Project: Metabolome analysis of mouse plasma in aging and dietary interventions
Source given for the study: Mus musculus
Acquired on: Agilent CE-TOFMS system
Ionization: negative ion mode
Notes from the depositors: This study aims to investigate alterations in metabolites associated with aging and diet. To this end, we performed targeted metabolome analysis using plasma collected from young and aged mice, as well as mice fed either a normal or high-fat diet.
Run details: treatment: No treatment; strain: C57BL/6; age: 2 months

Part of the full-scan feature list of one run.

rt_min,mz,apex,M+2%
9.41,121.714,1.4e3,-
9.42,58.941,4.7e3,-
9.42,61.172,2.3e3,-
9.42,61.345,2.1e3,-
9.42,118.717,1.6e3,-
9.43,120.651,3.2e3,-
9.43,61.495,1.8e3,-
9.43,61.582,1.6e3,-
9.44,61.231,2.3e3,-
9.44,118.767,1.6e3,-
9.45,58.771,4.2e3,-
9.45,60.817,2.8e3,-
9.46,194.988,2.8e3,-
9.46,118.292,2.0e3,-
9.46,61.536,1.7e3,-
9.48,60.949,2.4e3,-
9.48,118.129,2.0e3,-
9.49,60.840,2.7e3,-
9.50,92.224,4.1e3,-
9.50,122.046,2.6e3,-
9.50,61.563,1.7e3,-
9.51,59.922,7.9e3,-
9.51,682.020,1.5e3,-
9.52,106.025,1.9e3,-
9.52,121.836,1.4e3,-
9.53,123.993,1.9e3,-
9.54,59.950,7.2e3,-
9.54,120.172,7.1e3,-
9.55,152.063,2.1e3,-
9.57,60.491,4.1e3,-
9.57,124.035,2.2e3,-
9.58,61.691,1.5e3,-
9.59,60.727,3.0e3,-
9.59,62.026,2.3e3,-
9.59,62.112,1.4e3,-
9.60,92.218,4.4e3,-
9.60,58.695,4.1e3,-
9.62,60.292,5.6e3,-
9.62,120.613,3.3e3,-
9.63,60.202,6.3e3,-
9.63,120.485,3.9e3,-
9.63,60.872,2.9e3,-
9.65,92.470,2.2e3,-
9.65,121.599,1.6e3,-
9.65,77.022,1.5e3,-
9.67,61.094,3.1e3,-
9.67,106.025,2.0e3,-
9.67,65.999,1.3e3,-
9.68,58.971,4.3e3,-
9.68,61.135,2.7e3,-
9.69,60.545,3.9e3,-
9.69,92.269,3.7e3,-
9.70,60.935,2.6e3,-
9.71,58.882,4.2e3,-
9.71,61.417,1.8e3,-
9.72,60.799,2.8e3,-
9.72,94.988,2.2e3,-
9.72,118.375,1.9e3,-
9.72,118.964,1.7e3,-
9.73,60.328,5.4e3,-
9.75,94.991,2.6e3,-
9.75,121.175,2.4e3,-
9.77,60.677,3.2e3,-
9.77,60.708,3.2e3,-
9.77,61.335,2.1e3,-
9.77,61.573,1.6e3,-
9.77,62.085,1.4e3,-
9.78,60.211,6.2e3,-
9.78,60.908,2.7e3,-
9.78,92.571,1.7e3,-
9.78,121.688,1.5e3,-
9.79,122.046,2.6e3,-
9.79,118.350,1.9e3,-
9.80,92.190,4.6e3,-
9.80,60.654,3.3e3,-
9.81,59.949,7.5e3,-
9.81,61.162,2.5e3,-
9.82,120.332,5.0e3,-
9.82,77.023,1.6e3,-
9.82,121.855,1.4e3,-
9.82,72.996,1.4e3,-
9.84,118.413,1.8e3,-
9.85,59.895,8.1e3,-
9.85,120.580,3.6e3,-
9.87,60.265,5.8e3,-
9.87,682.029,1.5e3,-
9.89,121.143,3.4e3,-
9.89,62.066,1.5e3,-
9.90,120.172,7.2e3,-
9.90,106.021,1.9e3,-
9.92,118.971,1.7e3,-
9.93,58.878,4.2e3,-
9.93,58.686,4.0e3,-
9.93,61.089,2.9e3,-
9.93,194.988,2.8e3,-
9.93,94.992,2.4e3,-
9.94,60.963,2.4e3,-
9.94,61.481,1.7e3,-
9.95,137.047,2.2e3,-
9.97,94.016,4.7e3,-
